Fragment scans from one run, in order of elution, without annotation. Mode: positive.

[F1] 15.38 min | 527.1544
86.0973	3
116.0661	4
205.0885	9
213.1169	3
217.0438	6
217.1196	4
231.1556	4
266.1137	5
302.0732	43
302.0982	5
341.1284	4
365.1513	5
414.1830	6
482.1680	5
509.1758	3
509.2235	3
509.2331	8
527.1592	100

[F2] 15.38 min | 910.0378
55.0603	5
147.1024	17
149.0868	9
185.1184	3
203.1261	8
295.1854	2
335.1622	18
555.3102	20
775.4283	14
892.2936	7
901.5182	100
901.5659	19
902.0239	17
910.0383	41

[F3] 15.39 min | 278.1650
142.0618	6
144.0799	4
167.0760	10
168.0776	7
181.0702	4
182.0891	5
195.0947	17
196.0941	5
218.1128	4
219.0893	7
220.0848	9
234.1025	4
235.1146	8
260.1280	6
261.1232	4
262.1310	17
263.1454	3
278.1633	100

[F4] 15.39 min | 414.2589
70.0675	22
86.0959	72
116.0748	66
128.0703	100
144.1045	25
151.0968	17
158.1157	72
168.0982	27
221.1633	16
222.0740	21
227.1358	29
227.1416	26
229.1601	16
299.1888	30
340.0918	19
368.1671	27
369.1576	20
396.1723	42

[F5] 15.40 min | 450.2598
86.0980	8
120.0810	16
132.0798	36
145.0641	9
167.0719	7
178.0832	100
217.0511	24
243.1461	8
249.0776	27
279.1165	18
279.1647	12
291.1589	20
291.1759	19
295.1612	9
337.1443	10
351.1853	10
351.1933	10
386.1508	7

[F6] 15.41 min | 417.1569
86.1003	28
116.0616	29
167.0742	37
181.0513	24
187.0806	25
189.0727	33
191.0788	25
217.0888	48
247.0910	33
295.0989	23
335.0870	33
352.1240	45
353.1483	56
367.1156	34
384.1178	23
399.1582	48
399.1763	36
417.1561	100

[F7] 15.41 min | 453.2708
70.0673	22
84.0847	4
86.0959	7
144.1006	10
162.1011	3
197.1281	13
225.1169	12
229.1529	100
231.0612	3
239.1376	3
268.0892	3
279.1656	3
311.1288	3
322.1713	5
322.1884	3
435.2580	5
453.2645	29

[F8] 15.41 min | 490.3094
70.0691	30
86.0993	8
116.0713	25
120.0879	23
136.0715	7
189.0591	12
216.0417	17
233.1532	40
234.1731	45
249.1495	19
261.1615	29
263.1601	14
264.1403	14
292.1248	20
400.1809	100
426.2113	12
444.2243	19
481.2154	26

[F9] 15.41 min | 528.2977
72.0903	54
86.0992	34
110.0711	24
132.0827	42
141.1003	22
166.0609	12
179.0862	12
198.1562	77
250.1317	43
283.1305	31
301.1288	47
320.2487	65
338.2606	34
383.1379	53
482.1601	100
510.1840	21

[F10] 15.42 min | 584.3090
70.0654	10
86.0989	4
116.0680	2
213.1241	100
231.1063	4
241.1552	2
340.1893	5
362.1747	5
383.1103	4
481.2665	4
566.1240	6
566.2509	5
566.2953	3
566.3188	16
584.3122	26

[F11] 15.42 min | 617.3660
70.0677	4
120.0825	3
183.1485	16
211.1450	12
213.1226	6
237.1264	3
261.1219	3
279.1574	4
310.2100	6
353.2584	3
381.2314	3
440.2326	3
452.2692	2
452.2924	3
470.1440	5
599.2832	4
599.3177	4
617.3610	100

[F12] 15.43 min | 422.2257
86.0983	6
120.0851	4
168.1416	4
172.0875	7
173.0867	4
175.0666	3
243.0764	5
243.0927	12
244.0869	14
244.1008	9
252.1285	9
309.1249	5
309.1533	9
365.2002	14
379.1591	41
404.2063	7
404.2218	6
422.2250	100

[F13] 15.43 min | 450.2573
86.0978	6
120.0948	5
128.1054	3
134.0941	4
136.0716	3
139.0383	3
143.1125	3
178.0858	9
238.1000	22
279.1593	6
305.1791	5
305.1943	5
333.1810	3
351.1931	44
404.1617	4
404.1716	6
432.0995	15
450.2614	100

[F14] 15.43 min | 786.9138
70.0742	2
86.0952	5
141.1038	4
169.1000	2
251.1070	2
299.1667	8
309.1511	2
364.2323	3
396.1920	1
433.2032	3
442.2100	4
555.3018	2
603.2958	3
612.3160	5
647.8225	12
647.8474	9
777.7508	8
786.9108	100

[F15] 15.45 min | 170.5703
51.0267	18
55.9346	30
56.9648	64
65.9668	37
77.0376	22
79.9872	18
80.9671	22
88.9020	14
91.0513	100
103.0558	56
104.0571	15
109.9921	26
125.9890	17
128.0663	17
159.0132	69
160.9909	25
164.0376	19
166.0110	26

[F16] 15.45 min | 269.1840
82.0778	5
86.0608	6
91.0545	3
95.0875	13
100.0761	3
105.0741	11
109.0303	7
109.0664	29
142.1221	100
182.0780	9
192.0613	5
223.1110	15
269.1822	28

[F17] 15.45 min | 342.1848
70.0680	8
96.0493	4
112.0863	3
115.0551	3
123.1194	18
130.0649	100
151.1150	7
152.0603	7
159.0904	6
176.0811	4
183.0903	6
222.0708	4
240.1307	6
252.1189	3
300.1713	35
324.1483	18
324.1864	7
342.1813	12

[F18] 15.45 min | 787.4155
120.0793	4
169.1028	7
181.0455	5
240.1285	5
249.1006	5
279.1410	11
285.0514	3
374.2550	13
394.1747	3
527.2023	12
527.2558	16
787.4267	100

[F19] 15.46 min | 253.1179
67.0526	7
76.0190	12
83.0566	6
86.0967	10
86.1024	6
94.0301	100
108.0232	7
121.0364	8
122.0212	26
122.0275	11
123.0415	14
128.0643	6
139.0335	6
151.0403	53
193.0878	16
207.1154	71
212.0404	10
253.1182	8

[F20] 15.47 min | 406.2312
173.0660	3
177.0994	3
180.0594	2
186.0900	5
190.0662	8
196.0882	8
244.1075	2
258.1375	2
263.1779	14
291.1761	7
293.1461	2
309.1762	46
345.1295	3
346.1546	6
378.2486	4
388.1287	3
388.1617	4
406.2316	100

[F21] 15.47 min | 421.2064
160.0485	5
170.0686	5
172.0852	15
175.0703	13
176.0790	5
198.0602	12
199.0468	7
200.0827	5
201.0604	5
219.0715	10
232.0503	8
243.0882	90
244.0926	15
257.1072	6
331.1079	7
378.1529	100
379.1609	5
403.1650	5

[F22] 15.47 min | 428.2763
69.0748	8
72.0826	35
86.0973	92
99.0495	9
144.1007	40
144.1083	11
152.1011	26
170.1144	42
185.0762	8
198.1098	65
204.1227	13
231.1644	100
257.1272	10
265.1949	15
310.1104	11
311.2024	27
392.1768	18
410.1903	19

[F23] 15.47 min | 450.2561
86.0950	4
120.0793	3
154.0804	4
178.0843	4
180.0915	3
219.1290	3
220.0826	3
238.1029	18
305.1842	6
312.0943	3
316.1012	4
321.1077	3
333.1848	4
342.1014	3
351.1867	27
351.2008	14
414.1428	5
450.2530	100

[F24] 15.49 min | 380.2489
55.0637	3
70.0669	2
102.1340	4
124.0760	5
131.0504	3
132.0796	4
160.0757	6
162.1069	6
176.0336	3
231.0798	2
248.1440	4
316.1703	2
321.0915	4
335.1663	4
344.1563	2
362.2044	12
362.2474	5
380.2471	100

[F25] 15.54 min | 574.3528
72.0836	8
116.0739	8
120.0788	18
204.0693	6
219.1515	45
219.1639	7
229.1516	18
247.1449	100
301.1807	12
346.2147	83
431.2831	6
431.3139	8
445.2276	6
459.2736	15
459.2966	52
556.1422	5
556.2708	11
574.3530	46

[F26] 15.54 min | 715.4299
73.0661	5
86.1009	7
131.0687	7
243.1384	41
323.1532	14
385.1920	15
469.2727	8
489.1691	4
489.1919	17
584.3323	32
679.2933	37
695.2986	20
697.2872	100
715.4280	66

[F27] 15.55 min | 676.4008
86.0948	23
171.1119	9
219.0653	15
257.1611	45
285.1428	51
285.1537	17
295.2357	17
345.1505	12
370.2498	26
378.1530	26
398.2320	100
416.1513	20
432.1274	21
483.3292	37
483.3525	22
511.3087	68
511.3376	57
658.2354	17

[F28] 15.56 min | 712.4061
87.0975	14
212.0918	18
360.1888	14
367.2281	34
368.2246	14
371.1995	39
395.2216	25
396.2196	63
430.2460	16
466.2490	33
466.2721	60
467.2465	22
467.2859	24
581.3080	97
582.2614	30
582.3238	100
694.3347	26
694.4085	73

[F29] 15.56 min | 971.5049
360.1619	12
467.2722	9
488.1939	9
489.2016	9
505.2061	9
505.2332	58
506.2337	65
516.3004	14
907.4004	6
954.5609	6
971.5192	100

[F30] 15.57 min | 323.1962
86.0969	10
96.0484	9
164.0581	8
178.0816	8
192.0561	12
203.0687	13
209.1246	27
220.0504	11
235.0694	10
263.0743	42
265.0426	23
265.0615	8
277.1595	11
277.1865	17
291.0697	50
305.1441	7
305.1835	7
323.1943	100

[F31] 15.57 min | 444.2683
72.0822	45
86.0952	16
110.0614	12
144.0570	21
144.0690	11
182.0477	40
186.0675	12
186.1124	100
200.0557	29
200.0653	21
214.1074	81
217.0783	17
244.0923	18
313.1826	26
398.2152	23
408.2408	47
426.2613	12
444.2675	31

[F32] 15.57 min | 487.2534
70.0680	30
77.0401	6
84.0406	7
86.0986	13
103.0522	13
116.0709	70
120.0798	100
129.0663	8
148.0661	7
197.1292	15
215.1158	5
231.1222	5
263.1389	55
372.1942	16
411.0627	11
469.1772	8
469.2477	6
487.2518	64

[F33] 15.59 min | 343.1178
86.0979	100
99.0438	29
137.0607	32
165.0699	37
176.0629	29
184.1301	65
194.0733	32
205.0684	59
222.0656	48
233.0635	30
237.0873	43
250.0617	50
265.0865	99
292.0733	27
293.0768	36
307.1054	35
310.0858	29
325.0966	46

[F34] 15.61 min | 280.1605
56.9691	4
65.0426	5
66.0428	10
79.0528	6
94.0372	13
120.0778	9
121.0299	7
122.0298	12
122.0366	4
130.0762	6
136.0610	5
137.0827	6
149.0238	66
150.0288	100
174.0524	3
201.0413	16
202.0605	23
252.1481	8

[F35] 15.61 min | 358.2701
72.0835	63
86.0981	100
141.0670	14
143.0819	64
146.1215	41
152.0647	34
185.1604	68
199.0823	17
199.1804	22
211.0833	40
211.1417	44
213.1496	18
213.1656	13
238.1187	19
312.0770	22
312.1243	75
341.1038	37
358.2669	52

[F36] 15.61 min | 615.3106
70.0653	6
120.0735	4
243.1208	7
263.1384	100
287.1557	7
325.1987	8
339.0685	8
353.1875	3
355.1252	8
365.1514	4
571.2701	5
597.1554	5
597.1899	11
615.3195	31

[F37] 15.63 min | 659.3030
70.0696	6
144.1020	31
167.0891	8
187.1082	7
212.1041	21
240.0950	39
241.0729	7
241.1541	7
291.1736	22
352.1237	24
369.1101	6
369.1264	23
369.1461	53
379.1870	9
488.2065	7
516.2114	87
641.2637	16
659.3113	100

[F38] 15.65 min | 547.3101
70.0682	9
86.0988	4
112.0797	5
116.0641	8
132.0789	8
140.0648	6
154.0866	15
172.0760	9
178.0838	100
209.0477	10
236.0988	11
291.1673	18
319.1635	29
319.1788	6
432.2444	59
529.1826	22
529.2330	5
529.2589	5

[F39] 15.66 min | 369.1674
70.0687	10
140.0450	26
159.0806	9
163.0513	12
167.0600	100
178.1236	33
194.0717	16
195.0545	8
212.0795	11
224.1250	22
263.0572	9
263.1236	9
264.1100	15
309.1320	20
310.1104	13
351.1409	14
351.1693	14
369.1659	50

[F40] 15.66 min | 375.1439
131.0482	23
151.0343	23
152.0611	42
167.0723	32
203.0653	23
211.0788	27
223.0762	23
225.0492	23
251.0673	45
255.0990	27
261.1642	23
283.0940	62
293.0764	59
300.0963	100
311.0480	21
314.1085	69
325.0989	25
329.1296	21

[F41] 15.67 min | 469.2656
70.0664	23
72.0832	3
86.0982	37
116.0670	5
140.0719	9
144.1012	100
177.0975	7
188.1415	9
189.0854	9
195.0742	5
206.1156	2
239.1373	17
261.1540	8
280.1653	11
323.1365	3
451.1085	14
469.2677	64

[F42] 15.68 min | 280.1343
86.1009	10
91.0555	8
94.0367	8
103.0561	9
121.0313	6
122.0281	10
149.0231	71
149.0633	6
150.0260	100
150.9809	21
164.0324	7
188.1369	9
202.0481	13
206.0730	6
209.0575	18
227.0753	6
243.0484	7
280.1342	27

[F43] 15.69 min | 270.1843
80.0468	9
81.0335	5
91.0562	2
118.0631	3
141.0665	3
152.0633	12
156.0807	73
157.0901	6
158.0950	10
167.0704	56
168.0761	25
182.0926	10
183.0643	7
200.1053	100
204.0797	14
226.1567	19

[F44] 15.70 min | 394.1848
86.0978	3
94.0447	2
122.0380	7
128.0515	2
128.0681	3
137.0597	100
138.0882	2
140.1163	4
149.0278	3
152.1096	3
178.0945	5
207.1101	6
251.1778	5
299.1242	3
332.1323	4
353.0545	12
376.1524	4
394.1861	14

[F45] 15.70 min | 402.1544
91.0558	5
115.0596	4
128.0658	7
145.0615	4
156.0583	20
157.0656	16
171.0455	16
173.0562	8
201.0559	6
209.1318	5
217.0864	100
229.0486	23
231.0663	7
261.0779	46
315.0807	42
352.0992	4
356.1332	5
361.0792	9

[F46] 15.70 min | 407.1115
70.0676	4
120.0810	7
154.9975	7
185.1169	8
214.1287	6
253.1107	9
361.1873	5
407.1084	100

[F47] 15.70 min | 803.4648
171.1464	3
219.1184	40
268.1716	7
273.1612	14
318.1912	11
325.0818	15
369.2106	8
387.2166	32
387.2407	19
395.1956	13
399.1204	9
684.3966	22
684.4243	6
803.4668	100

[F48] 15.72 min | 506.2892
120.0819	61
167.0872	49
183.1013	56
225.0961	43
234.1362	39
283.0667	40
313.1912	45
329.1209	46
368.1771	67
391.1478	44
426.1855	59
460.1929	44
460.2182	61
470.1862	100
471.2405	62
488.1848	98
488.2401	56
489.1597	42

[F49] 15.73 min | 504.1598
86.0969	12
120.0837	10
178.0993	15
183.0803	9
232.0741	11
266.1348	34
283.1617	30
356.1200	9
405.2272	19
407.2333	48
440.1545	10
445.1160	10
458.1828	100
460.1566	31
469.1474	10
486.1352	20
486.1648	25
486.2021	15

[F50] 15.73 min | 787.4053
169.1003	70
307.1714	32
371.2323	35
389.2230	36
390.1827	47
455.1660	38
547.1479	42
612.8069	59
623.2726	30
669.2596	31
690.8624	63
743.4084	65
751.2730	16
769.2661	50
769.3189	67
769.4031	50
770.2606	100
778.3219	67

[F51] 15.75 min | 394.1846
86.0963	4
122.0384	7
132.0771	3
137.0595	100
138.0845	5
140.1002	3
140.1089	3
152.1048	8
161.0806	4
162.1068	8
178.1009	5
181.0867	9
251.1786	7
279.1602	4
330.1405	13
376.1867	4
376.2127	5
394.1899	22

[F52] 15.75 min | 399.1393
136.0727	3
144.0962	3
159.0096	6
181.0423	10
190.1243	10
196.0682	3
210.0744	7
216.1105	7
279.1283	4
283.1095	8
322.0887	9
353.1473	5
381.2883	9
399.1448	100

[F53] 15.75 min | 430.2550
86.0968	100
99.0511	19
149.1000	31
150.0522	12
173.1241	13
184.1282	26
200.0962	27
219.1364	28
235.1338	88
237.1648	10
250.0930	20
263.1444	10
281.1467	21
310.1218	33
310.1305	56
384.1167	37
384.1734	25
412.2410	51

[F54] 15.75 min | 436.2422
86.0976	6
132.0830	7
137.0639	11
144.0970	46
149.0227	14
151.0484	8
178.0833	38
193.0760	13
210.0739	48
277.1489	16
291.1780	11
293.2225	16
323.1547	100
326.1029	11
339.1882	23
339.2129	18
364.2365	6
418.2104	32

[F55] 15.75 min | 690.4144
199.1788	4
199.1939	4
228.1426	4
254.1534	7
271.1638	4
271.1800	8
299.1716	20
323.1913	11
339.2452	8
384.2615	7
390.1918	4
412.2507	12
497.3457	6
525.3145	6
525.3365	4
525.3596	8
672.1798	9
690.4146	100

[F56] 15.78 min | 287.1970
55.0597	17
69.0761	2
72.0823	100
100.1134	17
113.0582	3
114.0847	3
114.0947	18
132.9782	2
137.0244	5
146.1189	30
155.0561	3
160.9686	3
182.0896	5
183.0933	11
241.1007	28

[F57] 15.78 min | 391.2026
57.0695	2
121.0268	10
149.0229	100
151.0331	2
167.0321	4
178.0606	4
234.0552	2
248.0773	2
251.0657	3
251.9802	2
265.0894	3
337.2383	2
391.2005	60

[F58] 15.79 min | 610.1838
73.0468	12
147.0623	5
221.0813	24
250.9753	11
267.0016	29
281.0542	26
322.1469	10
326.9559	2
355.0697	100
400.9758	45
429.0790	8
464.2373	9
512.2057	12
522.1888	3
533.1542	12
564.2522	13
577.1144	22
592.3268	13

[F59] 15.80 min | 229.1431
55.0567	82
56.9684	11
67.0554	19
79.0602	14
81.0732	27
83.0876	33
91.0519	10
97.1038	51
107.0826	30
125.0930	54
128.0529	8
153.1003	9
155.0579	13
155.0772	13
165.0678	14
171.1065	9
183.0497	14
229.1464	100

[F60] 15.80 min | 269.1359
55.0212	4
81.0694	2
133.0628	27
154.0652	18
154.0779	6
155.0677	32
156.0753	40
170.0982	30
171.0889	10
171.1037	37
178.1152	10
181.0731	3
188.1252	11
198.0892	36
199.0938	100
223.1606	15
251.0759	16

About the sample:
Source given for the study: vinegar
Acquired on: Agilent 5977B,  TripleTOF5600
Material: commercial vinegar
Project: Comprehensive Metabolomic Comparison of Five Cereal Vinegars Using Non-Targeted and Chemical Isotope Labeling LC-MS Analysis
